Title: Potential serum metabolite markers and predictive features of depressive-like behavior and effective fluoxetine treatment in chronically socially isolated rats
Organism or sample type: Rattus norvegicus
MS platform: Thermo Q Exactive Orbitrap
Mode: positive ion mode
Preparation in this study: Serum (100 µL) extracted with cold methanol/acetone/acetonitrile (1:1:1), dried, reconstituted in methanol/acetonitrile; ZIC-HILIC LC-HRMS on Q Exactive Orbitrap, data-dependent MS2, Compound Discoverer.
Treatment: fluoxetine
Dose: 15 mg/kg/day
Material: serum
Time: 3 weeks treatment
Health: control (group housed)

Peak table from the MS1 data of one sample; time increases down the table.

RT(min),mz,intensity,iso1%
0.22,105.0421,3.1e5,-
0.34,61.0398,6.2e5,-
0.34,64.0159,2.4e5,-
0.34,106.0524,3.8e4,-
0.34,133.0629,2.3e4,-
0.40,104.1068,7.7e5,-
0.40,118.0860,7.0e5,-
0.46,61.0398,7.4e5,-
0.52,83.0521,5.5e4,-
0.58,104.1068,8.6e5,-
0.58,130.0860,3.7e5,-
0.70,83.0712,2.3e4,-
0.87,706.6102,1.3e6,51
0.87,687.5681,1.2e6,-
0.93,445.3660,1.6e6,-
0.93,244.1898,1.4e6,-
0.93,315.1944,1.3e6,-
0.93,333.2048,1.2e6,-
0.93,117.0695,1.2e6,-
0.93,161.1320,1.0e6,-
0.93,131.0852,1.0e6,-
0.93,351.2152,9.4e5,-
0.93,299.1994,9.3e5,-
0.93,135.0800,9.2e5,-
0.93,295.2257,8.9e5,-
0.93,383.3294,8.8e5,-
0.93,105.0696,7.6e5,-
0.93,115.0539,7.6e5,-
0.93,343.2256,7.4e5,-
0.93,165.0906,7.2e5,-
0.93,152.0701,7.2e5,-
0.93,129.0695,7.0e5,-
0.93,337.2361,6.6e5,-
0.93,327.2306,6.5e5,-
0.93,128.0617,6.5e5,-
0.93,135.1164,6.4e5,-
0.93,145.1008,6.4e5,-
0.93,133.1008,6.1e5,-
0.93,149.0957,5.2e5,-
0.93,121.1008,4.8e5,-
0.93,107.0852,4.2e5,-
0.93,201.1632,4.1e5,-
0.93,132.0804,4.0e5,-
0.93,81.0697,3.9e5,-
0.93,141.0695,3.8e5,-
0.93,233.1529,3.8e5,-
0.93,109.1009,3.6e5,-
0.93,159.1163,3.5e5,-
0.93,151.0749,3.5e5,-
0.93,293.2099,3.3e5,-
0.93,205.1217,3.1e5,-
0.93,219.1373,3.1e5,-
0.93,123.1164,3.1e5,-
0.93,151.1114,3.1e5,-
0.93,349.1997,2.9e5,-
0.93,282.2780,2.8e5,-
0.93,195.1010,2.8e5,-
0.93,181.0852,2.5e5,-
0.93,121.0644,2.4e5,-
0.93,217.1579,2.2e5,-
0.93,177.0905,2.1e5,-
0.93,167.1062,2.1e5,-
0.93,353.2313,1.7e5,-
0.93,137.0957,1.7e5,-
0.93,144.0804,1.6e5,-
0.93,111.0801,1.5e5,-
0.93,171.1374,1.1e5,-
0.99,169.0855,8.3e5,-
0.99,235.1685,6.5e5,-
0.99,181.0789,6.0e5,-
0.99,386.2523,4.1e5,-
0.99,123.0801,3.9e5,-
0.99,171.1487,3.4e5,-
0.99,83.0492,3.4e5,-
0.99,354.2621,3.0e5,-
0.99,219.1737,2.4e5,-
0.99,237.1840,1.8e5,-
0.99,207.1374,1.8e5,-
0.99,237.1476,1.6e5,-
0.99,209.1166,1.4e5,-
0.99,139.0750,1.3e5,-
0.99,328.3198,8.7e4,-
0.99,200.1639,6.8e4,-
1.04,195.1222,1.6e6,-
1.04,60.0445,1.5e6,-
1.04,114.0911,1.3e6,-
1.04,104.1067,1.3e6,-
1.04,106.0649,1.1e6,-
1.04,300.2010,1.0e6,-
1.04,84.0572,1.0e6,-
1.04,118.0859,9.9e5,-
1.04,627.5328,8.2e5,-
1.04,344.2271,7.0e5,-
1.04,139.1113,5.1e5,-
1.04,226.1431,4.5e5,-
1.04,86.0961,4.4e5,-
1.04,874.7823,4.0e5,55
1.04,212.1275,3.8e5,-
1.04,102.0659,3.4e5,-
1.04,101.0788,3.3e5,-
1.04,342.3356,3.2e5,-
1.04,306.2054,3.1e5,-
1.04,848.7661,2.9e5,-
1.04,125.0958,2.6e5,-
1.04,599.5015,2.4e5,-
1.04,128.1066,2.2e5,-
1.04,67.0417,2.2e5,-
1.04,194.1171,2.1e5,-
1.04,284.3302,1.9e5,-
1.04,366.3356,1.8e5,-
1.04,101.0707,1.5e5,-
1.04,251.1843,1.2e5,-
1.04,196.0963,1.1e5,-
1.09,74.0599,1.4e6,-
1.09,170.1171,4.1e5,-
1.09,208.1326,3.3e5,-
1.09,151.0961,2.7e5,-
1.09,196.1327,1.7e5,-
1.09,294.2054,1.4e5,-
1.09,250.1793,1.3e5,-
1.09,189.0941,8.8e4,-
1.15,223.1686,1.3e6,-
1.15,177.0461,8.7e5,-
1.15,225.0484,5.9e5,11
1.15,207.0380,5.7e5,-
1.15,169.1331,4.3e5,-
1.15,388.1318,3.1e5,19
1.15,192.1378,3.1e5,-
1.15,179.0431,2.8e5,-
1.15,142.0774,2.7e5,-
1.15,153.0655,2.5e5,-
1.15,224.0550,2.5e5,-
1.15,163.0304,2.2e5,-
1.15,179.0253,1.9e5,-
1.15,108.0805,1.2e5,-
1.15,137.0706,1.1e5,-
1.15,294.2266,2.8e4,-
1.21,386.1351,1.0e6,-
1.21,301.2151,7.4e5,-
1.21,150.0910,1.9e5,-
1.21,153.1024,3.9e4,-
1.26,123.0549,8.7e5,-
1.26,224.0369,3.1e5,-
1.26,111.0550,2.7e5,-
1.26,151.0862,1.9e5,-
1.26,158.0960,1.3e5,-
1.26,130.0608,6.0e4,-
1.32,228.1587,1.2e5,-
1.32,410.2523,7.9e4,-
1.38,250.1429,1.6e6,-
1.38,223.0514,1.4e6,-
1.38,166.0858,1.2e6,-
1.38,186.1120,1.1e6,-
1.38,351.2153,9.9e5,-
1.38,200.1275,7.2e5,-
1.38,252.1585,6.6e5,-
1.38,205.0410,6.1e5,-
1.38,251.0840,5.3e5,-
1.38,214.1432,5.1e5,-
1.38,130.0648,4.4e5,-
1.38,341.2098,4.2e5,-
1.38,270.1689,3.4e5,-
1.38,120.0805,3.3e5,-
1.38,222.1121,3.3e5,-
1.38,154.0495,3.2e5,-
1.38,176.0701,3.0e5,-
1.38,161.0705,2.9e5,-
1.38,235.1685,2.9e5,-
1.38,333.2048,2.9e5,-
1.38,134.0961,2.4e5,-
1.38,268.1897,2.3e5,-
1.38,180.1014,2.3e5,-
1.38,296.1846,2.3e5,-
1.38,155.0699,2.2e5,-
1.38,254.1742,2.1e5,-
1.38,267.1701,2.0e5,-
1.38,154.0858,2.0e5,-
1.38,241.1538,1.8e5,-
1.38,228.1223,1.7e5,-
1.38,282.1689,1.6e5,-
1.38,242.1378,1.5e5,-
1.38,264.1585,1.4e5,-
1.38,226.1067,1.4e5,-
1.38,181.0967,1.1e5,-
1.38,155.1175,1.1e5,-
1.38,129.1019,1.1e5,-
1.38,238.1430,1.1e5,-
1.38,272.1482,1.0e5,-
1.38,178.0858,9.9e4,-
1.38,121.0645,9.7e4,-
1.38,256.1163,9.2e4,-
1.38,151.1114,8.3e4,-
1.38,202.1432,8.2e4,-
1.38,372.2167,6.6e4,-
1.38,128.0814,5.0e4,-
1.38,221.1530,4.4e4,-
1.43,184.0964,8.5e5,-
1.43,195.1223,8.1e5,-
1.43,140.1067,6.8e5,-
1.43,151.0962,3.1e5,-
